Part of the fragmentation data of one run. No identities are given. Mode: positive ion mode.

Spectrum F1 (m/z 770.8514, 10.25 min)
90.9774:9.0 158.9641:20.4 200.9509:3.6 216.9239:3.4 226.9517:100.0 227.9561:5.5 265.9629:17.7 294.9377:6.8 362.9228:21.6 430.9141:21.4

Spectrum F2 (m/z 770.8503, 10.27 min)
90.9766:5.9 158.9657:17.7 197.9756:3.3 226.9213:3.7 226.9521:100.0 227.9548:4.4 265.9609:11.1 294.9360:5.9 362.9250:16.7 430.9169:14.8

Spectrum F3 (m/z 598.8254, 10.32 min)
90.9773:28.7 158.9655:74.9 216.9203:6.9 226.9532:100.0 227.9557:5.7 254.2824:10.9 265.9677:7.3 282.3179:6.4 362.9348:5.7 492.5516:12.3 493.5500:7.7 494.5696:6.3 596.6446:6.5 597.3074:6.2

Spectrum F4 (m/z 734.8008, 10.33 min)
90.9787:7.1 158.9641:20.1 226.9518:100.0 227.9565:5.9 265.9617:14.3 294.9394:5.5 362.9233:13.3 430.9149:6.1

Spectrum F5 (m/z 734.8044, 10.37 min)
90.9762:7.2 129.9872:3.5 158.9641:26.2 200.9526:3.7 216.9188:3.0 218.9205:3.7 226.9526:100.0 243.9415:5.0 265.9628:13.8 294.9395:4.4 362.9247:9.0 430.9120:3.8

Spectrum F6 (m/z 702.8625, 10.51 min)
90.9786:5.1 129.9867:3.8 158.9645:18.4 226.9518:100.0 227.9530:3.1 265.9637:8.4 294.9402:5.4 362.9269:13.7 430.9144:5.2

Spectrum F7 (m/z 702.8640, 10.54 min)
90.9765:7.6 158.9639:23.8 197.9781:3.0 226.9519:100.0 227.9545:4.3 265.9636:6.7 294.9381:6.2 362.9279:16.0 430.9170:6.9

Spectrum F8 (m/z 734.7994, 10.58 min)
90.9752:8.7 129.9877:3.6 158.9646:24.7 197.9735:3.4 216.9239:6.2 218.9205:4.5 226.9521:100.0 243.9396:3.9 255.9391:4.4 265.9639:16.2 294.9428:8.2 362.9254:7.7 363.9312:3.4 430.9156:3.9

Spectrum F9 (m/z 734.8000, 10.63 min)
90.9777:9.2 129.9867:5.7 158.9655:22.1 226.9509:100.0 227.9548:3.8 228.9568:3.2 265.9170:5.1 265.9615:14.5 294.9404:4.3 362.9293:13.5 430.9160:6.7

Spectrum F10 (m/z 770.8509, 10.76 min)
90.9764:7.0 129.9876:3.1 158.9632:16.5 226.9519:100.0 265.9615:11.2 294.9422:6.2 362.9258:19.4 430.9148:16.7 498.9062:3.2 767.4893:4.6 767.8152:7.3 768.1476:3.6 768.4884:3.5

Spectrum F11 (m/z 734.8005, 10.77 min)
90.9768:5.6 158.9641:21.4 216.9198:5.0 226.9517:100.0 265.9611:12.0 294.9394:3.9 362.9285:15.2 430.9078:8.4 731.4878:4.3

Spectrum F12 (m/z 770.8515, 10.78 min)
90.9760:5.2 158.9643:14.1 226.9520:100.0 227.9539:4.8 265.9611:7.9 294.9375:7.6 362.9276:22.6 430.9164:13.6 767.4899:3.8 767.8272:4.5 768.1539:3.9

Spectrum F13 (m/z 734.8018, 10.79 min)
90.9778:7.6 129.9853:3.9 158.9650:22.8 216.9218:8.1 226.9522:100.0 227.9579:3.7 242.9289:3.3 265.9615:15.5 294.9397:5.9 362.9269:9.8 430.9150:8.6 715.1227:3.1 715.4472:4.0

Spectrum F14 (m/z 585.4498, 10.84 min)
90.9761:6.9 107.9663:3.8 129.9875:3.9 158.9640:20.2 216.9245:7.9 226.9521:28.7 242.9261:4.7 243.9426:8.0 265.9639:3.1 582.4773:4.4 583.4305:4.4 585.4482:100.0

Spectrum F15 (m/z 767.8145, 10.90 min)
90.9769:8.6 158.9639:17.1 226.9520:100.0 265.9610:3.5 294.9395:8.0 362.9254:20.4 363.9260:3.3 430.9129:12.4 723.7950:3.2 744.4727:3.7 744.8026:3.0 765.5260:5.8 767.8212:15.9

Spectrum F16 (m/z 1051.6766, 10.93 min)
226.9506:43.7 265.9626:13.8 309.2781:13.2 362.9226:9.0 401.9392:6.5 469.9309:6.5 964.1287:9.7 985.6528:7.4 986.1483:9.2 1016.6550:20.0 1017.1536:21.2 1017.6570:13.2 1049.6973:6.7 1051.6794:100.0

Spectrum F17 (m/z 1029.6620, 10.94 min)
158.9654:8.2 226.9511:36.4 265.9634:11.3 309.2804:18.5 352.8956:6.3 362.9312:6.5 430.9105:7.3 963.6307:5.8 964.1340:8.2 994.6449:22.3 995.1511:18.0 995.6471:17.4 1028.1547:7.6 1029.6653:100.0

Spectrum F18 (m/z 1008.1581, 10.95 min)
158.9651:8.1 226.9514:37.6 265.9632:13.3 309.2804:11.2 362.9291:18.5 401.9359:6.0 430.9130:21.4 498.8987:5.1 929.1053:4.9 972.6287:22.1 973.1276:18.8 973.6311:15.4 1006.6352:5.4 1008.1491:100.0

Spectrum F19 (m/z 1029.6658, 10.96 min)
226.9515:31.7 265.9633:12.8 309.2807:12.8 362.9236:13.6 420.8835:13.6 430.9200:7.0 942.1169:7.2 950.6243:7.7 963.6178:9.8 964.1351:6.3 994.6485:22.6 995.1475:17.3 995.6511:16.0 1029.6630:100.0

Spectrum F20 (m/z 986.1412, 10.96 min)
158.9614:7.1 226.9530:32.8 265.9631:11.7 294.9381:4.6 309.2809:13.8 310.2839:6.0 362.9246:8.0 498.9008:5.0 920.0927:3.6 950.6202:27.0 951.1196:34.9 951.6141:14.1 952.1207:13.6 986.1436:100.0

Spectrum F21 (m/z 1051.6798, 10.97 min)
226.9517:20.1 265.9623:12.9 362.9256:10.2 963.6199:9.9 964.1289:11.6 965.1222:8.0 972.6359:7.6 985.6364:15.3 986.1336:17.5 986.6452:9.0 1016.6631:21.4 1017.1583:13.5 1017.6606:12.9 1051.6785:100.0

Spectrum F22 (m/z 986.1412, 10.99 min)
158.9632:5.4 226.9513:22.0 265.9631:8.6 309.2807:12.1 362.9299:5.2 430.9225:3.5 907.0807:3.1 920.1008:3.8 920.5993:3.9 950.6140:12.2 951.1219:15.1 951.6288:9.9 952.1187:3.7 986.1393:100.0

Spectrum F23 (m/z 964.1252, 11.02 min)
158.9648:3.9 226.9518:17.6 265.9601:4.7 309.2786:8.6 352.8983:3.7 362.9265:5.5 420.8824:5.2 430.9116:3.2 898.0865:3.0 928.6031:13.1 929.1051:14.6 929.6121:8.2 930.1072:2.9 964.1279:100.0

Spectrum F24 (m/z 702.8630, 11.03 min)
90.9773:8.2 158.9648:20.3 226.9519:100.0 227.9525:3.6 265.9630:7.5 294.9385:5.2 362.9265:12.5 430.9182:6.4

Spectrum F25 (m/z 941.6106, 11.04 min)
158.9654:3.9 226.9522:28.1 265.9629:7.7 294.9392:4.0 309.2805:8.6 362.9277:13.3 401.9380:4.3 430.9131:7.9 498.8994:3.7 906.5939:13.5 907.0907:11.2 907.5928:6.7 908.5998:3.5 941.6113:100.0

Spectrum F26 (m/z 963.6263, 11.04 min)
216.9235:4.0 226.9508:16.0 265.9618:6.5 309.2807:8.2 362.9261:4.2 420.8826:4.9 897.5876:4.0 898.0862:6.2 898.5820:4.1 928.6063:14.3 929.1054:14.2 929.6078:8.9 930.1124:4.2 963.6257:100.0

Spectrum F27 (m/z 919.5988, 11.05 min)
158.9634:3.6 226.9520:17.8 265.9630:4.9 309.2789:9.9 362.9283:5.5 401.9413:2.8 430.9094:3.6 884.5775:12.2 885.0807:15.4 885.5803:7.9 886.0770:5.2 886.5777:2.3 917.6046:2.8 919.5989:100.0

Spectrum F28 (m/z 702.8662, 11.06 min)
90.9780:4.5 129.9867:3.7 158.9648:21.3 226.9523:100.0 227.9566:4.1 265.9648:5.2 294.9395:6.4 362.9273:12.5 430.9142:4.9

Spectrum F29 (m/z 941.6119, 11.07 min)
158.9660:3.7 226.9517:30.4 265.9619:10.4 309.2805:7.5 362.9296:9.6 401.9396:2.9 430.9146:11.9 498.9014:4.6 566.8896:3.0 875.5756:3.6 906.5942:11.1 907.0919:15.0 907.6042:7.8 941.6146:100.0

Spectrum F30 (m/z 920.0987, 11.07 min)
158.9632:3.6 226.9517:14.0 243.9379:3.1 265.9623:3.6 309.2823:6.3 362.9271:3.0 379.9160:3.2 430.9134:4.1 884.5846:13.7 885.0815:14.8 885.5801:10.9 886.0804:3.9 918.5819:3.5 920.1025:100.0

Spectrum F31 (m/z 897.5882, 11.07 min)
216.9198:8.2 226.9517:26.6 265.9643:6.7 309.2813:7.9 352.8955:4.9 362.9276:4.1 420.8845:7.4 430.9129:4.4 488.8751:3.2 862.5662:13.5 863.0721:15.2 863.5701:5.2 864.0618:3.1 897.5847:100.0

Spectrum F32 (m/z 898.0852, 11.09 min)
158.9621:4.3 216.9217:6.3 226.9518:21.6 265.9637:5.6 309.2802:4.5 352.8969:6.4 362.9262:7.3 420.8862:7.0 430.9120:4.5 862.5637:11.1 863.0662:8.8 863.5617:4.4 896.5819:4.8 898.0885:100.0

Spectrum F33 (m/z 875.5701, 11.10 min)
158.9657:6.3 226.9518:41.5 265.9631:20.4 294.9383:5.0 309.2807:8.7 362.9300:7.3 401.9364:8.6 430.9149:10.4 469.9227:11.5 840.5497:9.9 841.0481:12.8 841.5536:5.3 842.0620:4.7 875.5716:100.0

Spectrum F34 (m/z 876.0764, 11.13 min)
158.9633:6.6 226.9515:33.0 265.9622:22.9 294.9395:4.0 309.2803:10.0 362.9263:10.7 401.9387:9.9 430.9135:12.2 469.9254:6.5 840.5516:10.1 841.0515:10.4 841.5657:5.3 874.5649:5.1 876.0736:100.0

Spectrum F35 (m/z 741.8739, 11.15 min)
90.9781:5.7 129.9886:15.2 158.9642:22.9 197.9747:10.5 200.9512:5.7 226.9521:100.0 265.9624:79.2 266.9648:9.7 294.9370:6.2 333.9532:9.5 336.9202:5.8 362.9237:9.1 401.9374:19.5 739.4854:6.7

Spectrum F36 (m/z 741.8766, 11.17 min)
90.9763:6.3 129.9864:15.7 158.9652:19.1 197.9749:19.9 200.9512:5.0 226.9528:94.9 227.9576:7.6 265.9620:100.0 294.9399:7.4 362.9250:12.8 401.9388:15.0 469.9277:8.0 739.4938:9.5 739.9878:4.9

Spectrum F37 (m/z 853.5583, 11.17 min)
158.9650:7.9 226.9528:36.9 243.9437:4.3 265.9612:5.0 309.2793:8.1 362.9237:8.9 379.9131:3.6 430.9146:5.5 447.9021:5.1 818.5400:10.5 819.0388:10.2 819.5487:5.0 824.5234:3.5 853.5584:100.0

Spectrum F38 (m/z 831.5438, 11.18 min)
158.9664:14.1 216.9221:17.1 218.9221:11.0 226.9524:65.3 265.9625:9.4 309.2788:8.9 352.8973:9.2 362.9281:12.9 420.8869:17.1 796.5247:11.9 797.0244:8.3 797.5359:8.1 829.1672:7.7 831.5497:100.0

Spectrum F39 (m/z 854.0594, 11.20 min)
158.9635:7.8 226.9508:33.9 243.9439:9.0 265.9599:4.9 294.9415:7.3 309.2763:4.1 362.9272:5.9 430.9149:8.9 447.9079:8.8 818.5355:7.9 819.0424:7.9 823.5609:3.4 824.5284:5.4 854.0630:100.0

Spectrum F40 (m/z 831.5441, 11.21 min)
158.9657:15.5 216.9244:16.4 226.9521:56.6 265.9655:9.1 294.9391:6.9 309.2808:9.4 352.9012:14.4 362.9251:13.4 420.8893:9.1 430.9142:8.1 796.5313:11.2 797.0256:11.7 829.1767:6.9 831.5469:100.0

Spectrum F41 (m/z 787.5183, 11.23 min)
90.9772:13.3 129.9871:5.7 158.9658:22.5 200.9482:8.7 216.9250:8.8 226.9513:100.0 242.9315:6.0 243.9401:22.6 265.9622:9.8 311.9245:6.8 362.9264:14.8 430.9114:20.0 447.9001:8.8 787.5169:52.9

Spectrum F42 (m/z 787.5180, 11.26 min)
90.9758:8.6 158.9662:24.1 226.9516:100.0 227.9523:6.9 243.9404:16.8 265.9617:15.2 311.9274:10.3 362.9249:25.6 379.9140:13.4 430.9148:18.5 447.9040:10.9 515.8872:7.4 773.0378:8.5 787.5237:53.4

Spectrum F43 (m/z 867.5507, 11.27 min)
158.9622:13.6 216.9207:8.0 226.9510:100.0 265.9605:14.4 294.9397:9.2 352.8979:6.2 362.9272:25.3 391.9154:6.7 430.9134:26.0 831.5456:26.4 832.0466:24.4 832.5424:13.2 833.0412:7.6 867.5544:38.3

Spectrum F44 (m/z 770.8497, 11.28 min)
90.9776:4.7 158.9637:17.7 226.9511:100.0 227.9571:3.5 265.9636:6.3 294.9387:7.4 362.9282:24.2 430.9126:13.3 498.9023:3.4

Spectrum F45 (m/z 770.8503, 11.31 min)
90.9772:4.0 158.9631:15.1 226.9516:100.0 227.9552:4.5 265.9608:6.9 294.9412:7.3 362.9263:23.5 430.9117:14.2

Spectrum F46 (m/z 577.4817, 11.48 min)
129.9870:10.7 197.9737:2.4 226.9514:3.3 236.9889:2.1 239.9644:1.9 265.9603:5.1 575.4145:5.1 575.4866:1.9 577.4824:100.0

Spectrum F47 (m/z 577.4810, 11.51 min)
90.9771:9.4 129.9883:32.8 158.9633:13.0 226.9523:11.3 236.9851:5.0 265.9646:18.6 304.9761:7.3 575.4164:13.6 577.4815:100.0

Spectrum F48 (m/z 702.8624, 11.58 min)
90.9772:5.7 158.9638:20.0 226.9516:100.0 227.9573:3.3 265.9604:3.3 294.9418:7.6 362.9265:13.7 430.9181:5.1

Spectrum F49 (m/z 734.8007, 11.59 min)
90.9754:3.6 129.9895:3.5 158.9646:19.2 216.9201:4.5 226.9519:100.0 227.9573:4.5 265.9618:13.6 294.9412:8.9 362.9259:14.7 430.9141:9.6 498.9107:3.7

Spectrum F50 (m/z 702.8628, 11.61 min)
90.9769:4.3 158.9646:20.3 226.9521:100.0 265.9647:4.9 294.9393:5.4 362.9277:14.4 430.9140:5.4

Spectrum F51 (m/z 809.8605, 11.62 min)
129.9868:11.4 158.9630:12.8 197.9755:6.3 198.9558:4.4 226.9523:100.0 227.9538:4.1 265.9628:99.0 294.9412:8.5 333.9506:9.0 362.9287:14.5 401.9357:22.2 430.9146:14.4 469.9263:14.2 498.9076:4.2

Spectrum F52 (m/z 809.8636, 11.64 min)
90.9760:5.1 129.9877:17.4 158.9651:18.1 197.9770:5.7 226.9519:100.0 243.9407:3.8 265.9620:83.7 266.9636:8.2 294.9380:10.1 333.9518:5.4 362.9245:20.9 401.9417:25.5 430.9118:14.4 469.9231:18.4

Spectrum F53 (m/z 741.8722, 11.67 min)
90.9767:5.3 129.9895:14.3 158.9629:21.4 197.9754:13.1 226.9515:70.2 265.9633:100.0 266.9646:5.9 333.9489:9.3 362.9279:11.4 401.9323:9.2 430.9200:4.2 469.9229:5.8 739.4910:4.3

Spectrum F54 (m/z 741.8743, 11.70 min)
90.9760:6.2 129.9867:20.0 158.9648:17.1 197.9780:6.3 200.9549:4.8 226.9513:78.8 265.9627:100.0 266.9652:5.2 294.9360:5.1 333.9502:7.0 362.9252:11.9 401.9367:6.7 469.9268:12.0 738.8039:5.0

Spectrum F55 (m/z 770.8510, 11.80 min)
90.9764:5.0 158.9642:13.8 226.9518:100.0 227.9527:3.8 265.9619:5.9 294.9377:8.6 362.9261:25.5 430.9149:14.9

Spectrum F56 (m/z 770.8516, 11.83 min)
158.9646:19.5 226.9520:100.0 227.9549:4.0 265.9612:6.6 294.9385:7.6 362.9268:25.5 430.9141:14.1 498.9048:3.5

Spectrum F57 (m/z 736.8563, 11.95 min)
90.9761:6.6 129.9870:8.5 158.9642:32.9 197.9738:5.8 226.9508:100.0 265.9622:31.8 294.9372:10.7 362.9262:19.2 430.9133:15.6 715.4772:4.8 715.8189:5.1 733.8290:9.7 734.8384:5.5 735.3008:7.0

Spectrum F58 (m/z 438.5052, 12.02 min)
129.9888:26.4 438.5045:100.0

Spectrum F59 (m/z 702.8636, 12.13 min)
90.9769:7.2 158.9647:23.3 226.9517:100.0 227.9565:3.7 294.9389:5.3 362.9262:12.9 430.9148:6.7

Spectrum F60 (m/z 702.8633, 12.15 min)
90.9767:6.1 158.9645:23.6 226.9519:100.0 294.9370:6.1 362.9266:13.8 430.9110:7.6

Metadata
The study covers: Mus musculus, Trypanosoma cruzi
Acquired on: impact
Study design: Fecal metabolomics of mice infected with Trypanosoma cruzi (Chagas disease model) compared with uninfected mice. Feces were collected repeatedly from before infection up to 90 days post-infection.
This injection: method: LC-MS C18 positive ESI, maXis Impact
Keywords: Chagas, fecal, Trypanosoma cruzi
MassIVE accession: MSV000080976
